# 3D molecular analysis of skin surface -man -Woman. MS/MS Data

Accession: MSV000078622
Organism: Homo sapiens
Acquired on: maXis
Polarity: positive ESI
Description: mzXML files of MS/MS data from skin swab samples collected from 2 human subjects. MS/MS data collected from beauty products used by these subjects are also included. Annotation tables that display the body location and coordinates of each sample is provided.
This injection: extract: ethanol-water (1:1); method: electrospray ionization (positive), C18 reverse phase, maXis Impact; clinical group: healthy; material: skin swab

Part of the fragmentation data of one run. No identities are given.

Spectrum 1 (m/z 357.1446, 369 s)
116.112=0.173  127.117=0.136  175.142=0.129  203.040=0.160  269.244=0.129  298.307=0.139  299.085=0.143  313.174=0.126  314.182=0.126  333.184=0.156  337.130=0.133  355.168=0.129  355.365=0.177  357.145=1.000

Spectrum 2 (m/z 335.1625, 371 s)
97.025=0.675  161.131=0.520  240.135=0.493  240.234=0.559  285.189=0.156  290.277=0.428  315.167=0.273  315.194=0.312  320.230=0.428  332.883=0.260  333.198=1.000

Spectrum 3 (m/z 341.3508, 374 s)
105.036=0.232  109.105=0.275  163.076=0.304  203.108=0.246  261.192=0.377  290.175=0.246  293.176=0.391  296.287=0.297  325.232=0.217  327.083=0.254  339.111=0.355  339.183=0.333  339.231=0.196  341.350=1.000

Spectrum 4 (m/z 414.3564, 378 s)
132.968=0.138  141.125=0.179  149.130=0.144  185.093=0.250  213.181=0.135  272.093=0.115  279.234=0.119  295.259=0.298  297.154=0.119  370.187=0.125  371.158=0.144  372.170=0.115  412.293=0.115  414.359=1.000

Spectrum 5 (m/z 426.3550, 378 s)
115.034=0.158  152.142=0.151  171.104=0.196  183.096=0.168  225.170=0.172  246.234=0.165  256.935=0.223  263.750=0.155  307.261=0.265  309.293=0.189  357.147=0.161  397.134=0.155  405.147=0.213  426.359=1.000

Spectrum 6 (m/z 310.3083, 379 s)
109.068=0.226  125.099=0.186  166.096=0.163  185.030=0.158  225.107=0.172  228.188=0.172  231.749=0.163  262.713=0.195  271.163=0.213  280.296=0.231  293.281=0.208  303.164=0.158  308.304=0.199  310.313=1.000

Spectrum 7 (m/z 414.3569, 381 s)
78.993=0.159  99.048=0.179  249.182=0.159  250.289=0.175  281.243=0.248  295.261=0.435  297.271=0.154  343.258=0.167  353.335=0.191  356.184=0.167  357.153=0.215  366.212=0.175  392.208=0.179  414.356=1.000

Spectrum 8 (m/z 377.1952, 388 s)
103.927=0.100  104.067=0.105  153.883=0.100  222.855=0.098  225.044=0.098  227.058=0.105  297.033=0.105  297.238=1.000  298.244=0.142  317.209=0.103  319.215=0.118  334.202=0.122  335.159=0.129  343.194=0.098

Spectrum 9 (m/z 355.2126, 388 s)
107.068=1.000  124.987=0.231  149.132=0.210  187.028=0.364  195.099=0.190  268.157=0.185  275.253=0.185  276.262=0.179  277.258=0.215  278.091=0.349  331.203=0.282  333.692=0.251  338.231=0.185  353.095=0.231

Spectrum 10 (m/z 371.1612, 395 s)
124.119=0.071  134.107=0.061  150.807=0.065  244.799=0.062  283.263=0.193  327.209=0.068  328.201=0.150  329.188=0.081  345.219=0.064  351.172=0.073  354.312=0.064  359.425=0.065  369.124=0.074  371.160=1.000

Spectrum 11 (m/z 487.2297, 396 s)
162.991=0.063  239.026=0.068  269.744=0.074  291.017=0.073  363.004=0.063  365.146=0.091  383.158=0.103  419.172=0.085  442.195=0.100  445.208=0.129  446.822=0.064  453.778=0.069  470.827=0.076  487.230=1.000

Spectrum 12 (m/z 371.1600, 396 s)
135.051=0.113  136.920=0.111  165.192=0.120  179.196=0.097  242.070=0.099  282.155=0.124  283.258=0.327  284.272=0.120  335.189=0.095  338.374=0.097  346.218=0.122  347.203=0.099  369.166=0.208  371.162=1.000

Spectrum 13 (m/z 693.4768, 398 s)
117.071=0.279  137.055=0.339  216.088=0.279  225.167=0.285  337.112=0.309  365.119=0.333  369.173=0.358  371.158=0.333  396.346=0.448  531.243=0.285  558.645=0.297  691.414=0.297  691.892=0.376  693.474=1.000

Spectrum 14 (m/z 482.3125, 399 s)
89.935=0.057  115.849=0.072  165.156=0.064  193.114=0.061  238.134=0.073  244.089=0.064  245.784=0.069  283.262=0.355  284.271=0.208  402.359=0.080  403.378=0.061  411.735=0.071  476.654=0.065  482.313=1.000

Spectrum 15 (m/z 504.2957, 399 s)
231.174=0.091  245.139=0.087  261.924=0.087  284.261=0.153  311.290=0.409  314.271=0.089  319.045=0.089  319.194=0.091  319.924=0.078  377.085=0.093  407.333=0.087  499.460=0.095  501.309=0.089  504.296=1.000

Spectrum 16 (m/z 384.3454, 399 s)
236.803=0.099  239.235=0.105  271.162=0.086  275.092=0.102  278.746=0.113  282.276=0.166  283.265=0.552  285.277=0.086  341.159=0.122  342.218=0.086  343.198=0.119  343.328=0.113  347.188=0.152  384.346=1.000

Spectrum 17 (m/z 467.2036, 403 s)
105.036=0.142  222.977=0.135  234.838=0.177  245.233=0.149  292.840=0.135  301.189=0.132  354.166=0.149  355.078=0.139  383.128=0.132  385.269=0.135  423.216=0.128  457.803=0.184  465.321=0.181  467.204=1.000

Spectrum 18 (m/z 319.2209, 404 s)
121.980=0.069  140.976=0.053  180.111=0.080  187.118=0.108  209.979=0.096  317.203=0.098  317.320=0.041  319.224=1.000

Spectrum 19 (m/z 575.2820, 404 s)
142.939=0.171  177.112=0.126  199.135=0.071  240.092=0.066  243.122=0.103  245.982=0.065  338.254=0.077  439.151=0.067  455.320=0.092  481.294=0.075  493.139=0.067  495.386=0.193  496.396=0.113  575.282=1.000

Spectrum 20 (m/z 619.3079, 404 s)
142.935=0.046  203.106=0.035  239.089=0.077  287.148=0.035  363.252=0.035  471.336=0.036  481.194=0.041  496.668=0.035  499.364=0.141  500.357=0.037  515.359=0.043  539.345=0.044  616.866=0.034  619.311=1.000

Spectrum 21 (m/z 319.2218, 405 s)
142.073=0.153  145.872=0.126  151.102=0.147  185.054=0.018  217.129=0.126  221.094=0.090  285.096=0.030  289.231=0.099  316.098=0.099  317.208=0.251  319.227=1.000

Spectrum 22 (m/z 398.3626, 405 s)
107.086=0.122  170.218=0.117  195.116=0.111  309.277=0.351  310.280=0.117  338.694=0.106  343.129=0.120  349.084=0.130  365.223=0.171  376.276=0.120  376.739=0.120  383.666=0.111  396.279=0.122  398.362=1.000

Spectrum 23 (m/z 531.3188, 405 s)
145.099=0.217  173.024=0.222  177.112=0.324  221.137=0.357  257.251=0.237  283.177=0.589  338.895=0.256  366.811=0.222  388.253=0.213  394.044=0.227  423.209=0.213  451.360=1.000  452.350=0.227  503.294=0.251

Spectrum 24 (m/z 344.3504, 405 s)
105.029=0.310  163.075=1.000  165.082=0.341  178.148=0.209  249.145=0.256  256.162=0.395  303.164=0.434  326.340=0.256  327.182=0.225  327.211=0.240  341.274=0.287  342.212=0.217  342.270=0.961  342.334=0.550

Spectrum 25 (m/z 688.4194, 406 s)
169.199=0.120  294.942=0.120  371.154=0.205  379.151=0.178  401.486=0.122  487.343=0.143  505.350=0.235  506.347=0.130  606.440=0.149  619.308=0.237  630.340=0.130  685.439=0.241  685.944=0.197  688.429=1.000

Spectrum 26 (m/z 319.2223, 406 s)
105.077=0.168  141.914=0.151  151.863=0.039  167.920=0.181  224.938=0.112  236.195=0.158  240.089=0.109  254.832=0.122  267.166=0.039  279.179=0.118  315.183=0.079  317.175=0.132  317.214=0.145  319.223=1.000

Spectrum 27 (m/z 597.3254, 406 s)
177.111=0.166  232.095=0.153  259.113=0.153  310.280=0.143  317.303=0.162  409.317=0.146  445.289=0.140  517.371=1.000  518.376=0.451  519.371=0.234  525.316=0.143  553.329=0.153  594.331=0.172  595.382=0.419

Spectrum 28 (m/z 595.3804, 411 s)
111.048=0.203  128.042=0.177  193.156=0.222  219.102=0.184  276.164=0.241  279.219=0.173  294.219=0.173  325.196=0.184  407.303=0.173  408.315=0.173  518.360=0.177  550.155=0.180  557.345=0.173  595.388=1.000

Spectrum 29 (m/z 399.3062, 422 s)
101.098=0.061  118.859=0.041  169.144=0.053  188.099=0.069  201.156=0.051  219.260=0.046  221.135=0.047  251.165=0.048  253.727=0.055  311.291=0.143  312.291=0.043  345.333=0.049  358.724=0.044  399.308=1.000

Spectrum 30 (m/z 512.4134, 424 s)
110.951=0.360  151.094=0.382  206.004=0.368  257.239=0.574  261.174=0.338  327.203=0.346  328.211=0.382  403.918=0.412  425.278=0.331  495.390=0.978  496.394=0.500  509.311=0.390  509.942=0.397  512.410=1.000

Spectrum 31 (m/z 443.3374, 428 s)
109.099=0.053  147.966=0.060  160.113=0.051  264.326=0.058  282.249=0.060  311.265=0.055  316.169=0.057  325.305=0.060  353.159=0.060  385.171=0.117  424.277=0.052  425.303=0.063  427.321=0.065  443.335=1.000

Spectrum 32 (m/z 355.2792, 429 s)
128.073=0.057  130.995=0.053  195.191=0.071  213.164=0.059  233.754=0.054  271.116=0.062  281.184=0.059  286.897=0.075  288.910=0.066  322.686=0.078  326.203=0.114  338.353=0.069  353.285=0.056  355.281=1.000

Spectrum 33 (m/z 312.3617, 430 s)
101.858=0.079  128.107=0.089  129.086=0.046  181.165=0.135  211.207=0.111  236.152=0.108  293.249=0.098  296.194=0.119  310.118=0.089  310.749=0.095  312.364=1.000

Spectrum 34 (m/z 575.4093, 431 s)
175.132=0.077  185.043=0.073  252.046=0.082  255.238=0.079  337.113=0.080  365.144=0.101  366.140=0.112  482.766=0.079  509.295=0.084  548.158=0.113  553.324=0.094  566.283=0.079  570.621=0.082  575.409=1.000

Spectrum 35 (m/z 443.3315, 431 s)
77.983=0.036  226.178=0.042  239.051=0.032  270.082=0.032  283.163=0.034  302.175=0.039  320.683=0.032  325.315=0.092  337.215=0.035  389.332=0.037  409.256=0.037  441.302=0.031  441.345=0.037  443.337=1.000

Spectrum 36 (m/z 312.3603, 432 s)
85.906=0.123  105.029=0.156  126.170=0.147  149.055=0.163  165.133=0.178  167.114=0.147  175.950=0.117  207.134=0.126  248.244=0.135  269.265=0.117  271.290=0.135  291.170=0.126  295.178=0.129  312.364=1.000

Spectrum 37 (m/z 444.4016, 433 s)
114.091=0.103  121.102=0.099  135.114=0.096  219.824=0.122  221.095=0.115  279.269=0.113  318.332=0.108  322.272=0.117  325.305=0.385  326.313=0.171  336.310=0.117  423.774=0.101  442.366=0.103  444.405=1.000

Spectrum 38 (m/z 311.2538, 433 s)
110.131=0.074  129.902=0.078  135.045=0.080  151.150=0.086  164.867=0.072  197.095=0.098  205.185=0.088  219.098=0.082  228.044=0.068  271.254=0.098  276.869=0.078  298.106=0.100  309.130=0.172  311.255=1.000

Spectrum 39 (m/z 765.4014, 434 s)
125.097=0.214  234.134=0.237  261.194=0.237  283.267=0.209  305.175=0.205  312.689=0.228  349.187=0.209  593.302=0.279  645.465=0.358  646.461=0.321  730.937=0.209  731.436=0.200  745.353=0.228  765.404=1.000

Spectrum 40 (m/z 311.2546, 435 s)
93.973=0.122  144.115=0.146  151.091=0.102  168.909=0.107  177.800=0.130  214.261=0.133  238.021=0.083  238.187=0.089  239.892=0.089  279.159=0.109  286.971=0.141  298.229=0.096  309.193=0.143  311.257=1.000

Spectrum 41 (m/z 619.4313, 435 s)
171.107=0.138  210.115=0.132  213.051=0.101  328.158=0.138  338.111=0.120  497.879=0.114  498.301=0.112  501.358=0.122  528.056=0.146  537.317=0.117  560.793=0.114  592.663=0.114  604.354=0.127  619.439=1.000

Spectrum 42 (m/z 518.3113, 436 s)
176.145=0.241  242.947=0.331  291.269=0.353  298.349=0.308  302.160=0.308  318.090=0.346  404.190=0.286  438.361=1.000  439.350=0.542  453.287=0.331  475.799=0.331  480.909=0.316  481.184=0.263  516.385=0.519

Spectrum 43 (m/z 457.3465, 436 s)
118.072=0.302  141.059=0.231  151.030=0.225  189.171=0.231  277.213=0.192  338.342=0.225  359.196=0.203  359.660=0.176  403.330=0.176  405.191=0.154  409.776=0.302  437.315=0.192  455.282=0.401  457.347=1.000

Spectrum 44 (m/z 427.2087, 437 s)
177.161=0.126  194.033=0.124  225.078=0.103  267.204=0.100  311.291=0.134  312.006=0.095  317.208=0.112  337.405=0.095  386.169=0.091  394.790=0.119  411.291=0.105  411.405=0.107  425.302=0.236  427.210=1.000

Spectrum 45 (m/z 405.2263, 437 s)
152.971=0.107  171.115=0.155  171.136=0.087  191.100=0.104  236.782=0.092  283.267=0.117  323.251=0.097  325.271=1.000  326.278=0.184  337.109=0.090  383.202=0.182  391.345=0.095  403.218=0.119  403.362=0.102

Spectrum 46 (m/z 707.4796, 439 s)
175.111=0.254  255.241=0.249  293.201=0.272  365.118=0.254  366.154=0.243  381.318=0.272  382.224=0.237  528.407=0.243  571.162=0.237  703.448=0.314  703.948=0.367  705.416=0.391  705.456=0.361  707.489=1.000

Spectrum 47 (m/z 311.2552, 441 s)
126.102=0.114  129.086=0.175  137.127=0.140  161.139=0.166  185.151=0.143  195.769=0.192  205.181=0.127  208.117=0.133  221.008=0.166  250.027=0.094  255.155=0.091  292.206=0.153  296.296=0.107  311.254=1.000

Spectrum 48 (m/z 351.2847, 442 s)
122.103=0.349  147.083=0.365  151.061=0.365  155.182=0.325  195.091=0.397  267.164=0.294  268.132=0.389  290.294=0.405  304.180=0.381  311.250=0.333  313.305=0.349  335.286=0.206  349.276=0.270  351.286=1.000

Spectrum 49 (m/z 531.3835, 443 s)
205.074=0.056  389.261=0.061  437.669=0.054  439.294=0.054  443.212=0.052  449.182=0.056  453.995=0.052  477.420=0.056  528.344=0.065  528.385=0.061  529.232=0.058  529.351=0.127  529.385=0.096  531.386=1.000

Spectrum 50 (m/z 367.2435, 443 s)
83.078=0.124  133.106=0.091  215.130=0.100  237.184=0.093  276.147=0.110  324.304=0.096  328.280=0.091  333.196=0.096  338.375=0.131  344.229=0.098  363.843=0.103  365.137=1.000  365.272=0.117  367.248=0.570

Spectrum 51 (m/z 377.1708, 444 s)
145.942=0.164  177.105=0.177  195.117=0.385  247.247=0.186  255.155=0.164  256.136=0.137  258.111=0.142  267.149=0.221  301.213=0.142  321.799=0.133  330.784=0.159  335.237=0.164  375.249=0.142  377.170=1.000

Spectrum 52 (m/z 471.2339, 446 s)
142.937=0.099  149.128=0.057  180.926=0.066  241.191=0.064  259.000=0.059  263.236=0.053  329.196=0.057  368.294=0.054  433.319=0.054  453.384=0.053  455.182=0.053  465.989=0.060  469.276=0.053  471.233=1.000

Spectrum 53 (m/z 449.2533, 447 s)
109.095=0.103  133.085=0.106  193.111=0.098  236.194=0.120  324.257=0.082  369.295=1.000  369.430=0.108  370.290=0.206  371.698=0.101  372.992=0.096  385.164=0.084  396.215=0.108  409.179=0.091  429.343=0.089

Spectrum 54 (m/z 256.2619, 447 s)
99.079=0.143  103.117=0.044  104.928=0.210  116.108=0.146  133.104=0.137  135.047=0.131  189.127=0.146  196.891=0.114  211.149=0.058  219.207=0.160  219.230=0.090  254.123=0.117  254.221=0.035  256.263=1.000

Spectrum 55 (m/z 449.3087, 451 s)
127.115=0.238  133.080=0.199  232.127=0.260  254.145=0.202  276.159=0.231  308.725=0.318  329.194=0.217  340.208=0.242  351.201=0.401  351.699=0.202  352.259=0.188  377.215=0.415  447.291=0.199  449.312=1.000

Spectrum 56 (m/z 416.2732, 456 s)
95.051=0.055  119.085=0.048  132.107=0.076  170.104=0.060  176.113=0.057  235.101=0.058  265.898=0.068  295.263=0.052  307.673=0.063  397.333=0.048  413.264=0.065  413.794=0.055  414.293=0.067  416.273=1.000

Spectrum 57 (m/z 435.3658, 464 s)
109.095=0.098  118.094=0.111  127.126=0.111  127.148=0.182  147.064=0.098  177.112=0.098  239.147=0.307  240.158=0.162  242.897=0.091  285.278=0.153  369.292=0.122  396.187=0.107  433.321=0.162  435.370=1.000

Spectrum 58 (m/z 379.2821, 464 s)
137.883=0.827  165.164=0.961  191.188=0.673  198.007=0.654  224.740=0.961  265.201=0.808  265.252=1.000  268.869=0.615  290.922=1.000  363.187=0.808  377.198=0.769

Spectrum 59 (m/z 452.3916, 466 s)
127.149=0.148  152.197=0.131  239.146=0.226  241.145=0.180  252.097=0.159  285.284=0.177  293.208=0.244  352.199=0.148  359.230=0.124  370.219=0.187  391.336=0.145  435.365=1.000  436.385=0.131  450.420=0.194

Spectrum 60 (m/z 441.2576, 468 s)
142.940=0.171  207.056=0.218  243.186=0.197  265.259=0.166  268.064=0.150  291.122=0.243  328.204=0.176  329.178=0.254  361.322=0.171  365.348=0.202  421.351=0.223  429.896=0.181  438.472=0.212  441.262=1.000

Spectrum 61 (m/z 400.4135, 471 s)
112.945=0.095  151.027=0.082  171.136=0.120  283.265=0.097  284.276=0.095  293.760=0.078  295.732=0.082  326.188=0.091  345.067=0.076  352.392=0.097  382.317=0.116  382.400=0.225  383.412=0.091  400.412=1.000

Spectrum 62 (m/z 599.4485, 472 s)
184.110=0.108  310.362=0.142  413.121=0.123  437.239=0.137  440.295=0.115  449.446=0.115  499.966=0.120  549.149=0.140  563.453=0.113  568.971=0.140  595.994=0.110  597.370=0.130  597.436=0.108  599.450=1.000

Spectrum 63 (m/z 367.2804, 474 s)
147.124=0.094  187.153=0.099  228.082=0.055  235.207=0.083  243.086=0.096  243.204=0.115  262.829=0.117  271.929=0.104  301.206=0.065  325.193=0.099  345.758=0.117  365.134=1.000  365.191=0.096  367.286=0.255

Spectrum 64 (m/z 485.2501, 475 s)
299.279=0.079  313.267=0.085  329.244=0.077  341.310=0.079  371.327=0.095  408.894=0.095  411.323=0.085  452.267=0.091  460.435=0.089  469.348=0.137  482.308=0.097  482.352=0.081  483.389=0.116  485.256=1.000

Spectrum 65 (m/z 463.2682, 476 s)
139.111=0.205  246.181=0.215  273.192=0.200  297.234=0.220  301.722=0.261  309.281=0.215  310.272=0.231  321.215=0.215  341.895=0.246  383.310=1.000  384.317=0.349  388.869=0.354  436.334=0.210  461.328=0.297

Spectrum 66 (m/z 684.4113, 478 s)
311.229=0.172  415.760=0.172  481.376=0.175  596.704=0.234  650.272=0.179  650.420=0.587  650.919=1.000  651.412=0.646  651.930=0.172  663.884=0.168  670.490=0.165  681.462=0.381  681.894=0.196  682.620=0.196

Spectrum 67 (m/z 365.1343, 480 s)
75.100=0.046  104.919=0.054  123.123=0.057  195.138=0.049  239.278=0.051  259.215=0.046  276.186=0.051  306.054=0.048  362.912=0.060  363.056=0.064  363.181=0.049  363.276=0.051  363.383=0.053  365.135=1.000

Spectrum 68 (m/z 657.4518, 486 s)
123.086=0.125  415.216=0.125  453.922=0.119  456.372=0.114  493.822=0.146  519.364=0.157  545.304=0.117  635.566=0.122  641.163=0.117  654.526=0.114  654.589=0.190  654.757=0.141  655.423=0.106  657.453=1.000

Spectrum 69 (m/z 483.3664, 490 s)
97.101=0.110  107.086=0.056  125.097=0.069  189.107=0.064  209.109=0.065  228.127=0.056  239.239=0.066  361.265=0.054  452.300=0.320  452.800=0.116  467.358=0.054  481.351=0.114  481.834=0.058  483.369=1.000

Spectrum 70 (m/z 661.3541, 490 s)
142.938=0.104  143.941=0.114  180.929=0.114  195.056=0.126  253.885=0.121  301.199=0.131  305.233=0.114  449.308=0.109  523.353=0.143  541.396=0.192  558.400=0.124  658.582=0.112  659.450=0.126  661.350=1.000

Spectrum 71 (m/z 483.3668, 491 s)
95.092=0.159  177.118=0.184  179.102=0.152  193.147=0.168  227.119=0.136  382.298=0.136  445.300=0.165  445.376=0.152  452.307=0.511  452.797=0.302  481.309=0.184  481.348=0.352  481.542=0.162  483.365=1.000

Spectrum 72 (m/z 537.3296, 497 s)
225.119=0.091  264.264=0.073  295.219=0.068  311.293=0.108  352.299=0.081  508.316=0.076  517.389=0.066  518.490=0.065  526.335=0.071  528.366=0.061  534.859=0.121  535.355=0.163  535.422=0.076  537.331=1.000

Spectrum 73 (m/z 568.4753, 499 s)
133.067=0.099  133.084=0.145  177.110=0.340  223.156=0.101  225.257=0.106  327.189=0.192  357.339=0.118  402.363=0.099  430.928=0.091  463.420=0.095  507.445=0.105  551.450=0.669  552.453=0.283  568.480=1.000

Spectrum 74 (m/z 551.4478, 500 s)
125.955=0.293  133.086=0.451  141.167=0.473  165.087=0.320  177.117=0.533  199.050=0.299  221.132=0.516  225.250=0.283  241.160=0.255  313.315=0.451  357.337=0.402  451.348=0.266  549.357=0.598  551.440=1.000

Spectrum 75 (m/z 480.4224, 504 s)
173.068=0.205  195.122=0.134  221.147=0.158  225.260=0.144  239.145=0.425  313.326=0.226  333.170=0.164  337.083=0.178  391.195=0.185  409.324=0.137  419.388=0.137  463.399=1.000  464.331=0.175  464.405=0.271

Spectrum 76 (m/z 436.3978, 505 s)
120.863=0.066  177.108=0.145  195.119=0.241  233.191=0.149  252.877=0.183  375.352=0.149  401.370=0.108  417.974=0.095  419.376=1.000  420.378=0.427  420.411=0.170  421.371=0.116  422.401=0.174  422.950=0.083

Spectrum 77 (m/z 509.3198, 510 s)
187.069=0.109  195.099=0.105  290.216=0.105  309.162=0.095  326.303=0.116  380.278=0.101  387.300=0.109  396.330=0.109  493.394=0.109  502.005=0.147  502.311=0.095  506.353=0.126  507.349=0.139  509.322=1.000

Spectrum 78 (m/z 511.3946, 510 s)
166.088=0.100  227.119=0.094  297.147=0.103  303.262=0.088  449.372=0.111  452.364=0.098  477.720=0.094  508.361=0.094  509.316=0.376  509.396=0.107  509.461=0.092  509.656=0.400  509.843=0.096  511.396=1.000

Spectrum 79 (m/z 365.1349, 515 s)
158.959=0.074  166.199=0.031  226.952=0.074  243.109=0.037  244.106=0.030  252.875=0.031  256.840=0.034  263.948=0.031  294.942=0.046  303.314=0.036  317.100=0.037  327.124=0.034  363.187=0.031  365.136=1.000

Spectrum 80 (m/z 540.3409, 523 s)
254.256=0.116  289.694=0.119  300.198=0.134  314.296=0.139  341.130=0.139  404.218=0.111  499.385=0.119  509.712=0.124  510.340=0.700  510.843=0.278  510.935=0.141  536.901=0.129  537.685=0.121  540.347=1.000

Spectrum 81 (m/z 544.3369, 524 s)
369.908=0.045  397.284=0.040  435.314=0.040  487.724=0.038  510.343=1.000  510.842=0.436  511.344=0.223  511.863=0.043  512.348=0.042  540.851=0.043  541.409=0.071  541.856=0.042  542.366=0.045  542.398=0.059

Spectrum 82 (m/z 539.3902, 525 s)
226.948=0.172  320.872=0.150  336.921=0.132  400.899=0.176  448.966=0.179  454.253=0.117  487.957=0.168  502.351=0.132  536.592=0.128  536.638=0.135  537.081=0.165  537.251=0.154  537.856=0.114  539.389=1.000

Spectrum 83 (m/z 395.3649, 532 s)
93.912=0.102  133.099=0.109  147.115=0.096  153.166=0.098  157.107=0.109  159.127=0.156  160.123=0.118  161.137=0.100  187.144=0.200  197.190=0.098  200.150=0.114  213.822=0.091  393.298=0.109  395.367=1.000

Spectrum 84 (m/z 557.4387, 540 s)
126.121=0.072  133.980=0.058  200.956=0.060  216.935=0.058  297.202=0.051  356.891=0.073  416.914=0.053  516.303=0.068  553.857=0.107  554.527=0.053  554.874=0.068  555.004=0.067  555.425=0.048  557.439=1.000

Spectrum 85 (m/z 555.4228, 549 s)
216.920=0.076  227.238=0.109  277.279=0.078  353.922=0.101  427.777=0.078  442.081=0.103  511.335=0.088  521.858=0.090  552.641=0.131  553.379=0.088  553.428=0.119  553.635=0.082  553.861=0.082  555.422=1.000

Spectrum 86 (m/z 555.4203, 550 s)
241.110=0.113  346.114=0.148  353.009=0.116  366.143=0.139  416.986=0.142  442.901=0.151  490.387=0.122  505.264=0.142  521.885=0.194  522.362=0.119  552.622=0.191  553.392=0.168  553.636=0.128  555.422=1.000

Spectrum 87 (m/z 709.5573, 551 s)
159.943=0.109  312.294=0.115  365.130=0.190  520.167=0.104  672.186=0.113  674.495=0.115  679.461=0.120  684.097=0.106  684.758=0.124  706.471=0.215  706.503=0.113  707.454=0.124  707.650=0.104  709.554=1.000

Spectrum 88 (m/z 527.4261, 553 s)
95.069=0.215  144.979=0.153  198.828=0.116  226.944=0.141  343.885=0.145  348.117=0.149  387.849=0.128  494.336=0.145  524.389=0.161  524.622=0.128  525.336=0.182  525.407=0.434  525.600=0.198  527.433=1.000

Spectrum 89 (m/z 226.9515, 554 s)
80.879=0.358  90.978=0.375  131.018=0.392  151.113=0.233  158.964=1.000  159.969=0.333  160.193=0.258  184.984=0.250  225.107=0.342

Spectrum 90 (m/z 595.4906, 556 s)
109.064=0.218  183.048=0.213  235.128=0.223  310.745=0.223  381.295=0.228  462.366=0.228  507.190=0.208  527.456=0.259  571.391=0.289  592.904=0.213  593.432=0.213  593.502=0.406  593.733=0.563  595.487=1.000

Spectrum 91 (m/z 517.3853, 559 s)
226.942=0.452  233.112=0.403  242.926=0.247  310.901=0.172  405.838=0.183  446.815=0.204  471.291=0.188  485.338=0.194  491.823=0.204  514.348=0.194  514.881=0.210  515.365=0.344  515.401=0.247  517.383=1.000
